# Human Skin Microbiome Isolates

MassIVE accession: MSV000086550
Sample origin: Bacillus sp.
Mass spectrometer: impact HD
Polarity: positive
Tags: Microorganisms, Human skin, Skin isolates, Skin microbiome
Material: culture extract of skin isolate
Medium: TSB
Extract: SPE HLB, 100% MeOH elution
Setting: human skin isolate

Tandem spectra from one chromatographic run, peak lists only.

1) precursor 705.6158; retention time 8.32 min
115.060=50|116.045=9|133.072=9|194.984=100|291.255=7|387.330=10|397.336=8|405.343=26|406.332=18|423.351=28|424.361=8|441.362=9|495.262=27|509.453=19|510.457=6|551.326=38|552.335=8|607.391=28|608.390=5|663.451=23|703.447=18|705.613=33

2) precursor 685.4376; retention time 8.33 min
685.437=100

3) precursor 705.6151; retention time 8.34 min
115.060=60|194.984=100|226.935=6|387.332=8|397.337=8|405.342=30|406.329=11|423.355=27|424.352=9|441.364=8|495.263=27|509.452=16|510.457=11|531.435=8|551.326=31|552.333=11|607.387=29|608.399=11|663.453=22|664.456=7|703.453=16|705.614=31

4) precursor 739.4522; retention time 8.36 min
198.956=73|216.968=11|226.937=4|287.182=7|475.241=7|497.224=10|685.439=7|686.441=4|739.452=100

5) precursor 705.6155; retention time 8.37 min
115.060=59|116.045=10|159.054=8|194.984=100|387.330=7|397.337=8|405.340=32|406.335=19|423.353=28|439.199=8|441.368=8|495.261=45|496.264=9|509.454=22|551.326=48|552.331=9|607.391=42|608.401=16|663.455=24|664.451=13|703.452=18|705.617=41

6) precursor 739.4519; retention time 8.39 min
176.973=3|198.955=68|199.958=3|216.967=11|226.937=5|287.184=5|423.179=4|475.245=5|497.222=9|498.229=3|665.410=4|685.437=8|739.452=100

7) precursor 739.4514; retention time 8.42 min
194.982=3|198.957=68|216.969=13|475.245=10|495.260=4|497.220=10|663.457=3|685.436=11|686.444=5|739.452=100

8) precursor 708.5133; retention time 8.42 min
115.060=82|116.044=11|133.072=9|159.054=8|387.329=12|405.341=37|406.332=18|423.353=38|424.356=14|439.201=15|441.367=9|495.262=86|496.268=25|551.326=100|552.328=46|553.332=8|607.390=86|608.394=37|663.454=61|664.456=36|705.618=51|706.621=25

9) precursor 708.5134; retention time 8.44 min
70.031=12|115.060=87|116.044=15|194.985=10|291.258=18|405.341=56|406.337=26|423.352=43|424.355=17|439.201=15|441.364=13|495.263=91|496.268=26|551.328=100|552.329=32|607.392=69|608.388=28|609.399=12|663.455=54|664.458=33|705.618=34|706.620=32

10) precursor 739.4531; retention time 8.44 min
80.017=3|198.957=69|199.959=4|216.969=9|287.186=5|423.180=3|475.239=8|497.223=8|563.459=3|685.435=11|739.453=100

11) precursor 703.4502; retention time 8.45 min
70.032=12|115.059=91|116.044=11|194.984=100|195.986=8|291.256=11|387.330=11|397.342=9|405.342=52|406.337=16|423.353=43|424.357=9|439.197=10|441.361=15|495.265=37|509.453=16|510.458=10|551.326=43|607.392=22|663.454=21|701.412=21|703.457=21

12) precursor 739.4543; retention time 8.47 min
198.956=75|199.957=3|216.968=14|287.181=7|475.238=6|497.219=6|685.437=9|739.453=100

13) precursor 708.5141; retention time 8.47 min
115.060=68|291.257=12|387.330=10|405.340=46|406.336=19|423.351=35|424.357=13|439.198=10|495.261=65|496.270=26|497.270=9|551.327=100|552.331=35|553.336=9|607.392=73|608.396=35|609.402=9|663.452=41|664.459=28|665.463=8|705.615=34|706.616=33

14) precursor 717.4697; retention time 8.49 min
194.985=100|195.988=4|523.470=16|524.473=9|551.326=4|717.472=16

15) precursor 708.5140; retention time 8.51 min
115.059=100|226.936=14|387.330=15|397.335=17|405.341=79|406.329=32|423.354=52|424.357=22|439.197=15|441.361=21|495.263=38|496.269=17|523.472=13|551.328=58|552.330=21|607.393=43|608.393=23|663.455=29|664.458=22|705.357=14|705.613=69|706.619=35

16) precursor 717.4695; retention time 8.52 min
194.984=100|523.470=18|524.473=8|717.467=13

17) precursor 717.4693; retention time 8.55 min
194.984=100|195.988=6|523.469=21|524.473=7|717.470=17

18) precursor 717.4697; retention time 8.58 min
194.984=100|523.471=16|524.476=6|717.470=14

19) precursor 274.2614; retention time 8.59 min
70.032=6|88.044=5|106.057=9|155.065=6|212.217=7|233.117=5|254.235=13|256.249=17|274.260=100

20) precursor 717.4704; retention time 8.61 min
194.984=100|195.989=6|523.472=18|524.474=7|545.453=4|717.472=13

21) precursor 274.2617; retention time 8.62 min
88.044=7|91.024=8|106.059=6|212.221=5|254.233=11|256.249=18|274.262=100

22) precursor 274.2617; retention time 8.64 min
70.032=8|86.029=5|88.044=6|100.048=8|106.056=7|191.064=7|230.121=8|254.233=12|256.248=25|257.250=11|274.260=100

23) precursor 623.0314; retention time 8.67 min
267.929=5|269.926=7|287.932=6|291.927=4|331.943=12|351.953=12|393.963=22|395.958=4|413.972=18|414.968=4|415.968=13|455.986=13|457.980=12|475.990=20|477.988=28|478.977=7|540.001=93|541.010=10|558.014=33|619.443=5|621.421=4|623.031=100

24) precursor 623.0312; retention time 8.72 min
125.965=4|285.939=5|289.932=7|290.917=6|311.935=5|331.946=12|351.954=9|393.964=18|413.969=12|415.967=23|455.978=17|457.974=6|475.992=19|477.988=25|540.005=100|541.008=6|558.016=30|620.706=4|623.033=99

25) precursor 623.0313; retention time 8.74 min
226.938=5|287.941=4|290.918=4|331.944=9|333.940=6|351.952=8|353.948=6|371.960=5|393.960=17|395.962=5|413.970=8|415.964=10|455.981=19|457.981=9|475.991=15|477.982=31|540.003=89|541.007=10|558.015=25|559.013=5|620.702=5|623.031=100

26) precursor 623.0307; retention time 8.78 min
226.936=6|287.935=8|289.929=5|309.938=4|331.945=11|351.951=13|373.954=6|393.964=21|395.958=5|411.972=5|413.968=14|415.970=15|455.985=21|457.978=6|475.988=16|477.986=36|540.004=100|541.012=5|558.013=33|559.018=5|623.031=90

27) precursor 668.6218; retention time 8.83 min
226.933=10|283.252=95|284.253=23|309.265=4|311.284=100|312.288=22|313.292=5|668.619=28

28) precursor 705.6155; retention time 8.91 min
115.060=54|116.043=9|116.065=7|158.944=9|159.051=5|194.984=100|226.935=24|387.328=5|397.332=7|405.341=43|406.336=24|423.354=36|424.355=17|437.188=6|441.359=7|509.455=17|510.466=8|531.448=5|551.329=7|687.607=5|703.457=14|705.618=41

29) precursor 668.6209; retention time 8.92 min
158.940=5|226.934=13|283.250=100|284.254=22|285.260=6|309.266=6|311.284=92|312.289=31|665.415=5|668.622=32

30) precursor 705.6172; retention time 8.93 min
70.031=7|109.073=6|115.060=85|116.046=10|116.065=6|133.070=7|158.943=5|194.985=100|226.935=18|291.254=10|292.261=5|387.330=8|397.336=12|405.341=56|406.327=21|407.335=7|423.355=26|424.352=17|441.363=7|509.458=13|703.458=24|705.610=39

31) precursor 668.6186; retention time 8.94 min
90.947=5|158.943=12|226.936=10|283.251=100|284.255=19|311.284=93|312.287=26|313.289=4|668.618=29

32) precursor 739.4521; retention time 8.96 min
198.956=69|216.967=9|226.936=5|287.189=6|423.183=6|475.237=7|497.222=7|498.232=3|739.451=100

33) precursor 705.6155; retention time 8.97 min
70.032=8|115.060=67|133.070=8|158.941=7|194.983=100|226.935=21|291.257=12|292.258=5|387.332=14|397.338=14|405.340=42|406.344=21|407.348=10|423.350=35|424.355=18|437.182=7|441.361=13|509.453=15|510.461=5|702.585=6|703.455=23|705.611=37

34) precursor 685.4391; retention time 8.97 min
64.944=3|90.946=3|140.956=3|158.941=5|175.934=3|198.952=3|216.907=3|226.938=3|297.266=11|311.282=17|312.278=3|682.633=9|683.384=4|683.634=5|685.438=100

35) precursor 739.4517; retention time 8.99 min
198.956=64|199.959=3|216.968=4|226.934=5|287.183=4|423.179=5|475.238=8|497.221=6|739.450=100

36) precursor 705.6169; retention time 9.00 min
115.060=75|116.044=12|123.090=6|133.072=8|158.944=12|194.984=100|195.988=6|226.935=13|291.257=13|387.332=7|397.338=13|405.340=42|406.338=17|423.354=32|424.357=8|437.190=7|441.361=8|509.455=27|510.459=8|531.429=5|703.456=17|705.616=39

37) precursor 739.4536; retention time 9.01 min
198.956=73|199.960=3|216.969=9|287.181=4|423.188=4|475.241=8|476.248=4|497.221=11|739.452=100

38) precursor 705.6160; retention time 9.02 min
70.033=5|115.059=77|116.044=11|158.941=7|194.984=100|207.940=4|226.934=17|291.254=14|387.331=9|397.334=9|405.340=48|406.340=20|407.333=10|423.353=26|424.355=10|441.364=7|509.456=20|510.457=7|531.433=4|702.578=5|703.453=26|705.612=37

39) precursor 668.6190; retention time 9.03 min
158.941=11|226.937=15|283.251=100|284.256=15|311.285=98|312.289=15|668.613=35

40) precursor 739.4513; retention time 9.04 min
198.956=92|199.959=6|216.968=11|226.936=5|287.181=4|423.183=5|475.235=10|497.222=10|739.453=100

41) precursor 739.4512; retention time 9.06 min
176.974=4|198.956=79|216.967=13|287.182=5|423.182=4|475.242=6|497.224=8|739.451=100

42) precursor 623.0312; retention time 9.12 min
289.930=8|290.921=5|329.948=5|331.946=11|351.950=6|393.964=21|413.969=13|415.968=9|455.984=18|475.990=17|477.985=31|540.003=98|541.009=8|558.014=26|623.030=100

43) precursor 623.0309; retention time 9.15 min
269.925=5|289.931=6|290.917=6|331.944=11|351.951=7|353.948=6|373.955=4|393.964=15|395.961=4|413.974=11|415.966=16|455.985=18|457.976=6|475.991=18|477.985=33|540.003=91|541.007=9|558.013=29|623.032=100

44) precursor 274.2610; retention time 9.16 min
70.032=6|88.045=13|100.048=6|106.058=18|117.045=6|191.066=10|230.121=7|254.234=21|256.252=20|257.248=9|274.260=100

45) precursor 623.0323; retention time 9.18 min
125.966=4|289.932=5|331.944=9|333.940=4|351.952=5|352.940=5|353.949=5|393.964=20|413.971=16|415.966=12|455.982=15|457.979=6|475.989=18|477.986=36|540.004=100|541.009=7|558.015=29|623.032=97

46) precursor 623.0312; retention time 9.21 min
287.935=5|289.932=4|290.915=5|291.924=5|331.944=7|333.938=5|351.951=8|393.964=21|413.971=13|415.967=16|455.982=25|457.981=6|475.988=20|477.984=30|540.003=99|541.007=9|558.013=33|559.024=4|623.031=100

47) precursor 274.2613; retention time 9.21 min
88.046=10|106.057=5|148.060=4|212.213=5|230.123=6|254.233=11|256.247=18|272.246=5|274.261=100

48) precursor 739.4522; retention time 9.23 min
198.956=74|216.968=10|287.184=5|423.183=4|475.240=11|497.221=8|739.452=100

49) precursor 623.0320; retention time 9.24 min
289.933=6|331.945=10|351.952=5|353.950=5|393.963=19|395.961=6|413.972=14|415.965=15|455.983=17|457.978=6|475.988=22|477.986=39|540.005=90|541.006=10|558.015=27|623.032=100

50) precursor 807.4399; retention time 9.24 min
198.956=33|216.969=5|226.937=9|283.007=37|523.466=7|739.451=100|740.453=43|741.459=9

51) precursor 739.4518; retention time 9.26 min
198.956=68|199.959=3|216.969=11|226.935=6|287.184=5|423.184=4|475.240=9|497.220=7|739.452=100

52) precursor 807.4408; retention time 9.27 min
198.956=27|226.935=11|283.007=21|523.470=5|739.453=100|740.456=43|741.458=15

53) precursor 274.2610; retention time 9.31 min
86.027=3|88.046=15|102.062=4|105.042=2|106.058=12|212.220=5|230.125=3|230.233=4|254.234=7|255.239=4|256.249=22|257.251=3|272.244=3|274.261=100

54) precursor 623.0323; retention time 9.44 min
125.967=5|269.924=5|287.935=4|289.931=7|290.916=4|291.927=5|329.951=5|331.944=11|351.952=9|353.947=4|373.959=4|393.964=20|413.972=15|415.966=13|455.984=23|457.981=6|475.990=24|477.986=37|540.004=100|541.006=10|558.015=30|623.032=90

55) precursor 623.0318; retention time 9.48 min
289.932=5|329.949=5|331.944=11|351.952=7|353.945=4|373.958=5|393.964=21|413.971=12|415.965=11|455.983=18|457.979=6|475.990=18|477.986=36|540.004=100|541.007=9|558.015=32|623.031=98

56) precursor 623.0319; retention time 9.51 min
269.925=4|287.934=4|289.931=7|291.928=5|331.943=11|351.951=6|353.947=4|393.963=21|413.972=13|415.967=13|455.983=16|457.980=5|475.990=21|477.986=36|540.004=100|541.004=9|558.015=33|559.020=4|623.031=94

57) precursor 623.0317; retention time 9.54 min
289.931=7|331.944=9|351.952=7|393.964=18|413.970=13|415.968=13|455.984=16|457.979=5|475.991=19|477.985=34|540.003=100|541.007=7|558.014=28|623.032=94

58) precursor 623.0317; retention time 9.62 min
289.932=6|291.928=4|331.946=11|351.952=8|353.947=4|393.964=23|395.958=4|413.970=14|415.967=13|455.983=19|457.981=6|475.990=22|477.986=37|540.004=100|541.007=9|558.016=32|623.032=99

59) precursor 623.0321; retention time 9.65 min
269.923=4|287.936=5|289.931=6|290.915=4|331.944=11|351.951=9|393.964=22|413.971=13|415.967=11|455.983=19|457.979=6|475.990=20|477.986=33|540.003=100|541.007=9|558.014=29|623.031=93

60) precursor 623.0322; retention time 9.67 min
289.930=6|290.916=5|331.945=10|351.952=7|393.963=21|413.970=13|415.967=14|455.983=20|457.978=6|475.990=21|477.985=36|540.004=100|541.005=11|558.015=29|623.032=98

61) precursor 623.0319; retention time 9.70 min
289.931=6|329.948=4|331.943=13|351.952=9|353.948=5|393.964=23|413.971=13|415.965=13|455.982=18|457.978=7|475.989=21|477.985=38|540.004=100|541.005=10|558.014=32|623.031=100

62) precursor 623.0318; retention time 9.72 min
289.931=6|331.944=10|351.951=8|393.964=18|413.972=13|415.966=13|455.983=17|457.978=6|475.990=21|477.985=33|540.004=100|541.008=9|558.015=32|623.031=97

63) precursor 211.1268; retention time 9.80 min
70.032=90|72.011=15|86.066=36|98.031=98|104.983=24|114.065=28|116.986=22|122.997=80|130.977=11|132.981=14|134.999=42|138.104=63|146.950=14|154.051=100|155.057=13|155.132=31|161.019=18|164.961=24|166.102=19|183.130=40|194.098=10|211.126=92
